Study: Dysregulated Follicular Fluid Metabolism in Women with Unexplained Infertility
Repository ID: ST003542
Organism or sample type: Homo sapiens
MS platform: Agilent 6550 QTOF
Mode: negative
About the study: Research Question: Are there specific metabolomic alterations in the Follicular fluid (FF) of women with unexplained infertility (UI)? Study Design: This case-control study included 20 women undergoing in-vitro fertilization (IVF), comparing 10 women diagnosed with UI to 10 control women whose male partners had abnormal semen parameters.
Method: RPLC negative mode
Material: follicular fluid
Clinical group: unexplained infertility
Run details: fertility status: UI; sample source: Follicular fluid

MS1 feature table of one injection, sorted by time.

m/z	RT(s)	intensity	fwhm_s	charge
242.9814	42	9.7e2	38	-
254.9816	42	7.0e2	47	-
202.9553	42	4.4e2	9	-
210.8362	42	4.0e2	16	-
248.9197	42	3.3e2	12	-
102.9533	42	2.9e2	6	-
268.9055	43	6.1e2	18	-
194.8997	43	6.0e2	23	-
196.9400	43	5.1e2	17	-
312.9022	43	4.8e2	14	-
252.8941	43	4.1e2	20	-
261.8082	43	3.3e2	8	-
210.9434	44	1.0e3	23	-
194.9259	44	5.9e2	18	-
302.9859	44	4.0e2	16	-
286.9068	44	3.3e2	15	-
254.9327	45	7.9e2	22	-
170.9854	45	6.9e2	15	-
194.9839	45	4.6e2	20	-
208.9805	45	3.9e2	17	-
334.9913	45	3.5e2	11	-
272.9948	45	3.0e2	14	-
154.9549	46	1.3e3	8	-
258.8142	46	6.7e2	43	-
296.9001	46	6.1e2	7	-
276.9868	46	5.8e2	19	-
318.9952	46	2.7e2	10	-
230.9832	47	7.4e2	29	-
136.8611	47	6.7e2	45	-
220.9791	47	5.5e2	19	-
286.9877	47	5.4e2	22	-
248.9905	47	5.0e2	24	-
202.9904	47	4.3e2	25	-
229.8696	47	4.1e2	8	-
214.8507	47	3.4e2	20	-
114.9303	47	2.7e2	6	-
280.9783	48	6.6e2	26	-
358.9850	48	4.8e2	8	-
207.0011	48	4.5e2	10	-
356.9116	48	3.9e2	7	-
140.9927	48	2.8e2	8	-
130.9888	49	7.4e2	46	-
154.9882	49	6.5e2	50	-
186.9949	49	5.8e2	17	-
190.8871	49	4.5e2	37	-
116.9920	50	8.4e2	18	-
115.9170	50	5.9e2	20	-
270.7900	50	5.7e2	10	-
232.9808	50	5.5e2	10	-
296.9450	50	4.7e2	14	-
190.9896	50	4.4e2	30	-
171.0154	50	4.1e2	9	-
248.9848	50	3.9e2	9	-
140.9509	50	3.3e2	12	-
407.8963	50	3.2e2	8	-
200.9578	50	3.1e2	16	-
242.9794	51	8.0e2	16	-
308.9927	51	5.5e2	14	-
194.9030	51	5.3e2	11	-
263.8471	51	4.9e2	12	-
278.9341	51	4.0e2	8	-
238.8900	51	4.0e2	29	-
209.8288	51	3.7e2	13	-
166.9892	51	3.6e2	12	-
274.9867	51	3.5e2	7	-
338.9823	51	3.4e2	10	-
216.9856	53	7.4e2	11	-
210.9275	53	6.4e2	15	-
260.9914	53	3.6e2	18	-
202.9572	53	3.6e2	13	-
302.9816	53	3.5e2	5	-
170.8810	53	3.3e2	9	-
162.9943	54	5.5e2	9	-
266.9780	54	5.1e2	9	-
252.9872	54	3.5e2	11	-
372.9296	54	3.1e2	6	-
144.9418	54	3.1e2	9	-
158.9169	55	6.5e2	4	-
192.8823	55	5.7e2	19	-
358.9892	55	4.5e2	9	-
202.8001	56	5.8e2	16	-
281.2428	56	4.7e2	11	-
390.9954	56	2.9e2	11	-
268.9820	57	4.0e2	14	-
114.9869	60	2.3e3	22	-
280.8210	68	5.0e3	17	-
576.5560	68	3.5e3	14	-
702.7458	71	6.1e3	14	-
293.0430	71	4.9e3	14	-
152.9736	71	3.9e3	19	-
778.6754	71	3.7e3	14	-
226.9730	71	3.7e3	17	-
284.7691	71	1.8e3	22	-
124.0053	71	1.6e3	19	-
732.9886	75	6.5e3	11	-
128.0321	75	5.3e3	11	-
299.0377	75	4.8e3	19	-
617.0759	75	4.7e3	11	-
848.9041	75	4.5e3	11	-
127.0475	75	4.3e3	11	-
311.0165	75	4.3e3	19	-
356.9965	75	4.0e3	16	-
405.1138	75	3.8e3	11	-
216.0935	75	3.5e3	14	-
131.0793	75	2.8e3	16	-
428.9299	75	2.4e3	16	-
224.9747	75	2.2e3	29	-
188.9984	75	1.9e3	24	-
172.9869	79	4.0e3	19	-
222.0248	79	1.3e3	14	-
345.0729	82	4.6e3	15	-
367.0522	82	3.4e3	14	-
563.1234	82	2.9e3	14	-
230.9868	82	1.5e3	37	-
114.0524	82	1.5e3	12	-
121.0261	82	1.4e3	23	-
165.0131	82	1.3e3	27	-
654.8867	82	9.0e2	24	-
441.9776	87	2.0e3	34	-
346.9858	87	1.9e3	23	-
107.0470	87	1.8e3	19	-
179.0524	87	1.7e3	19	-
348.9837	87	1.4e3	30	-
598.9259	87	1.2e3	35	-
313.0755	87	1.1e3	19	-
415.0406	87	9.1e2	44	-
198.9973	87	8.4e2	19	-
438.0055	87	8.2e2	27	-
464.8995	87	6.3e2	11	-
275.8185	89	4.5e3	19	-
146.0777	89	3.2e3	19	-
116.0329	89	2.9e3	27	-
363.0007	89	2.5e3	19	-
211.9974	89	2.4e3	24	-
277.8147	89	1.5e3	8	-
181.8333	89	1.2e3	27	-
367.0033	89	1.1e3	16	-
281.0627	89	1.1e3	21	-
241.1027	89	7.0e2	19	-
513.1630	89	6.2e2	15	-
456.1489	89	4.9e2	6	-
273.8214	90	4.1e3	17	-
201.0988	90	2.9e3	28	-
215.0225	90	2.8e3	6	-
538.9702	90	2.1e3	36	-
540.9661	90	1.4e3	37	-
137.0217	90	1.3e3	30	-
187.0932	90	1.0e3	18	-
326.9841	90	6.2e2	24	-
494.9290	90	5.5e2	14	-
350.9852	90	5.4e2	22	-
361.0023	91	3.4e3	27	-
179.8361	91	1.5e3	33	-
230.9893	91	1.3e3	13	-
384.0206	91	1.3e3	20	-
596.9283	91	1.2e3	26	-
208.0394	91	1.2e3	28	-
151.0367	91	9.4e2	9	-
142.0619	91	8.7e2	23	-
264.9916	91	8.4e2	26	-
491.0377	91	7.8e2	27	-
338.9980	91	6.9e2	27	-
444.9795	91	6.4e2	26	-
221.1136	91	5.2e2	18	-
451.1232	91	5.1e2	15	-
362.0377	92	5.5e3	33	-
336.0594	92	3.8e3	33	1
502.9938	92	1.2e3	30	-
264.9889	92	1.1e3	20	-
242.9818	92	1.1e3	36	-
380.0484	92	1.1e3	32	-
130.9892	92	1.0e3	14	-
443.9762	92	9.0e2	13	-
691.1326	92	8.7e2	15	1
244.9802	92	8.6e2	20	-
280.9834	92	8.4e2	36	-
274.0585	92	8.2e2	27	-
306.9945	92	6.9e2	11	-
142.9902	92	6.8e2	18	-
263.8468	92	5.8e2	25	-
124.8882	92	5.8e2	48	-
394.0643	92	5.7e2	33	-
359.0286	92	5.5e2	12	-
749.0898	92	4.4e2	15	-
357.0348	95	2.3e3	23	-
122.8908	95	1.4e3	67	-
144.0417	95	1.2e3	30	-
170.9849	95	8.5e2	20	-
185.1137	95	8.2e2	15	-
193.0820	95	7.5e2	28	-
290.0565	95	6.9e2	14	-
243.0301	95	6.6e2	16	-
232.9813	95	6.2e2	24	-
292.9760	95	5.9e2	16	-
331.0050	95	5.4e2	9	-
193.0033	95	4.3e2	24	-
379.0641	98	1.4e3	35	-
117.9641	98	9.8e2	32	-
101.9506	98	8.9e2	22	-
220.9817	98	8.8e2	14	-
380.0533	98	7.9e2	28	-
286.9865	98	7.3e2	20	-
292.8088	98	6.5e2	17	-
176.9938	98	5.0e2	21	-
869.0995	98	4.6e2	19	-
236.8514	101	1.4e3	35	-
178.8923	101	1.2e3	14	-
345.0764	101	9.7e2	13	-
180.9840	101	9.4e2	25	-
165.0094	101	9.2e2	17	-
230.8343	101	9.0e2	38	-
320.0446	101	8.7e2	25	-
204.9868	101	8.0e2	19	-
149.9979	101	7.6e2	29	-
292.8131	101	7.2e2	25	-
141.8655	101	6.8e2	29	-
127.8666	101	5.9e2	114	-
234.0454	101	5.1e2	13	-
847.1214	101	4.4e2	8	-
396.0157	101	3.6e2	30	-
260.8687	102	6.9e2	18	-
253.0448	102	6.6e2	22	-
521.0209	102	6.4e2	19	-
210.9441	102	5.7e2	16	-
272.7939	102	5.3e2	26	-
416.9817	102	5.1e2	9	-
436.9719	102	4.5e2	11	-
334.9880	102	4.4e2	16	-
280.9337	102	4.3e2	13	-
183.0969	102	3.7e2	10	-
394.0173	103	1.1e3	22	-
274.0621	103	7.9e2	19	-
364.0372	103	5.4e2	33	-
173.8384	103	5.4e2	20	-
202.9889	103	4.4e2	27	-
132.9883	103	3.6e2	20	-
144.9855	103	3.1e2	12	-
154.9144	105	3.5e3	37	-
234.8548	105	2.1e3	33	-
176.8965	105	1.8e3	34	-
176.0189	105	7.1e2	20	-
352.7688	105	5.9e2	20	-
314.9816	105	5.6e2	14	-
296.9025	105	4.7e2	17	-
226.9855	105	4.6e2	13	-
202.9562	105	4.0e2	29	-
402.0280	105	3.7e2	14	-
161.9438	105	3.4e2	14	-
170.8794	109	3.0e3	39	-
166.9204	109	9.8e2	49	-
216.9039	109	9.6e2	27	-
234.9230	109	8.6e2	26	-
162.0156	109	8.0e2	45	-
532.9520	109	4.7e2	15	-
254.0756	109	3.9e2	12	-
228.8369	110	1.4e3	24	-
202.8210	110	3.7e2	11	-
228.8394	111	1.3e3	39	-
186.8680	111	1.1e3	49	-
194.9841	111	4.9e2	30	-
196.9817	111	4.8e2	17	-
390.9936	111	4.7e2	34	-
173.8347	111	3.5e2	10	-
234.0456	111	3.4e2	13	-
250.8970	112	4.2e2	29	-
308.9943	112	4.1e2	18	-
172.8762	114	1.6e3	37	-
285.0660	114	9.9e2	12	-
255.2251	114	9.6e2	12	-
182.9507	114	9.4e2	145	-
143.8630	114	5.6e2	32	-
154.0579	114	4.8e2	31	-
425.1670	114	4.6e2	18	-
320.7383	114	4.4e2	18	-
134.8625	115	1.4e3	142	-
354.0584	115	1.1e3	15	-
282.9784	115	6.8e2	11	-
260.8666	115	6.3e2	12	-
236.9073	115	5.9e2	26	-
122.0221	115	5.6e2	22	-
178.8945	115	5.2e2	13	-
274.9903	115	4.6e2	20	-
268.9050	115	4.3e2	8	-
312.9848	115	4.1e2	9	-
174.8830	115	3.7e2	12	-
175.8347	115	3.7e2	35	-
284.2620	115	3.1e2	12	-
176.8311	119	1.2e3	40	-
154.9552	119	1.1e3	31	-
264.7763	119	8.8e2	42	-
293.0667	119	7.4e2	9	-
204.9849	119	6.7e2	13	-
407.9831	119	6.6e2	16	-
394.0160	119	5.4e2	23	-
350.9823	119	4.8e2	9	-
384.0230	119	4.0e2	11	-
194.9257	119	4.0e2	11	-
135.8941	119	4.0e2	14	-
302.0946	120	2.4e3	18	1
294.0629	120	2.3e3	18	-
142.9458	120	9.2e2	45	-
152.9920	120	5.9e2	44	-
352.0210	120	5.7e2	17	-
202.7976	120	5.4e2	55	-
680.1546	120	4.6e2	13	-
104.9530	120	3.8e2	18	-
314.9819	120	3.7e2	17	-
278.9821	120	3.4e2	16	-
260.9268	120	3.3e2	9	-
278.9356	120	3.1e2	12	-
132.8648	121	1.6e3	114	-
222.8382	121	1.1e3	32	-
409.9813	121	7.3e2	13	-
406.8942	121	6.6e2	12	-
324.9879	121	4.7e2	21	-
281.2439	121	3.8e2	13	-
208.9998	121	3.0e2	11	-
200.8004	122	1.9e3	399	-
350.0234	122	9.5e2	17	-
118.0264	122	8.5e2	50	-
132.9173	122	7.4e2	57	-
354.9967	122	6.6e2	12	-
312.8809	122	6.2e2	18	-
173.8384	122	5.1e2	30	-
256.7654	122	5.1e2	18	-
334.9928	122	4.4e2	4	-
322.9887	122	3.8e2	32	-
140.9931	122	3.2e2	12	-
217.8451	123	1.3e3	122	-
198.9483	123	6.7e2	15	-
214.9216	123	5.8e2	97	-
148.9461	123	4.6e2	107	-
252.8793	123	3.8e2	13	-
252.9383	123	3.8e2	11	-
222.9196	123	3.2e2	13	-
172.9206	125	9.1e2	13	-
264.9914	125	6.7e2	17	-
314.8734	125	5.6e2	49	-
345.0789	125	5.1e2	13	-
331.9160	125	3.2e2	11	-
168.9450	126	1.1e3	64	-
192.9281	126	7.5e2	57	-
247.0948	126	4.0e2	14	-
322.7329	126	3.6e2	18	-
169.0093	126	3.0e2	15	-
239.0838	127	9.0e2	48	-
162.9965	127	8.2e2	36	-
346.8848	127	7.8e2	21	-
144.0420	127	5.6e2	28	-
190.8842	127	2.8e2	22	-
154.9468	130	1.3e3	32	-
220.9223	130	1.1e3	121	-
218.9281	130	7.5e2	16	-
401.0029	130	2.6e2	13	-
180.9802	131	8.7e2	10	-
228.8365	131	7.2e2	10	-
224.9921	131	5.9e2	38	-
187.8687	131	4.9e2	25	-
175.8375	131	4.7e2	22	-
268.9898	131	4.6e2	19	-
202.8225	131	2.9e2	8	-
280.9784	132	8.0e2	10	-
172.8752	132	6.8e2	7	-
260.7812	132	5.8e2	18	-
171.0158	132	5.5e2	40	-
190.9902	132	4.8e2	19	-
365.0038	132	4.3e2	8	-
183.9095	132	2.8e2	15	-
133.0625	133	6.5e2	61	-
276.9878	133	5.1e2	12	-
172.9883	133	4.9e2	33	-
272.9002	133	4.8e2	32	-
315.8283	133	4.4e2	37	-
268.9071	133	4.3e2	18	-
256.7626	133	3.6e2	11	-
243.0277	135	7.8e2	69	-
159.8551	135	7.7e2	5	-
232.9203	135	7.3e2	18	-
363.0417	135	4.6e2	8	-
246.9975	135	4.2e2	18	-
270.9780	135	3.9e2	6	-
108.8985	135	2.6e2	10	-
165.8339	136	6.6e2	34	-
204.9865	136	5.9e2	6	-
172.8772	136	5.6e2	34	-
263.8467	136	5.3e2	35	-
143.8623	136	5.1e2	13	-
308.9936	136	5.1e2	14	-
380.0517	136	3.8e2	6	-
141.8663	137	7.0e2	13	-
142.9881	137	4.6e2	45	-
300.9886	137	4.4e2	11	-
315.8257	137	4.1e2	18	-
156.9510	138	1.4e3	155	-
356.9879	138	6.0e2	8	-
192.8799	138	5.8e2	34	-
176.9137	138	4.9e2	21	-
324.9862	138	3.8e2	7	-
207.0978	138	3.2e2	17	-
346.9868	139	6.2e2	35	-
